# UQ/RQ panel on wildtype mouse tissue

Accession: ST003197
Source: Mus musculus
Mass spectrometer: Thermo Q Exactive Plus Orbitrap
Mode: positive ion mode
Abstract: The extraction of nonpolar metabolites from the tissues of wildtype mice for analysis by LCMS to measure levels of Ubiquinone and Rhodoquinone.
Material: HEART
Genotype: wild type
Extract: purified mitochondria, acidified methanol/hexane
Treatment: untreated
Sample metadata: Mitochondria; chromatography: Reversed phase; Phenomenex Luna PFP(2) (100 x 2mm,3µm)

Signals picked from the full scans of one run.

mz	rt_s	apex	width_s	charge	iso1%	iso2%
722.296	32	1.7e5	1	-	-	-
900.737	32	1.5e5	1	-	-	-
765.255	32	1.3e5	1	1	33	-
674.243	32	1.1e5	1	-	-	-
752.233	32	1.0e5	1	-	-	-
779.278	32	9.8e4	1	1	41	-
617.220	32	1.6e6	1	-	-	-
627.533	32	3.7e5	2	1	49	-
904.588	32	2.4e5	1	1	53	-
791.204	32	9.8e4	1	-	-	-
760.333	32	1.7e6	1	1	32	17
998.431	32	5.7e5	1	1	32	-
922.384	32	4.3e5	1	1	39	20
836.378	32	1.8e5	1	-	-	-
671.116	32	1.7e5	1	1	26	59
656.253	32	1.1e5	1	-	-	-
684.286	32	4.7e6	1	1	28	11
846.338	32	6.2e5	1	1	41	-
608.240	32	2.6e6	1	1	27	7
706.271	32	5.6e5	1	-	-	-
612.128	32	2.8e5	1	1	29	48
655.146	32	1.7e5	2	1	26	51
788.308	32	1.6e5	1	1	35	13
771.300	32	1.3e5	1	-	-	-
630.223	33	4.5e5	1	1	26	-
626.255	33	2.9e5	1	1	26	8
728.251	33	1.7e5	1	-	-	-
700.175	33	1.3e5	1	1	29	42
782.323	33	9.1e4	1	-	-	-
648.236	33	1.1e5	1	1	29	-
641.179	33	1.0e5	1	-	-	-
625.189	33	2.2e5	2	-	-	-
812.546	38	1.0e5	4	-	-	-
809.419	42	1.1e5	2	1	31	-
647.368	42	5.6e5	2	1	36	9
685.314	42	1.6e5	2	1	33	9
671.325	42	1.5e5	2	1	34	9
812.606	42	1.5e5	14	-	-	-
701.287	42	1.2e5	2	1	36	24
623.369	42	1.0e5	2	1	33	9
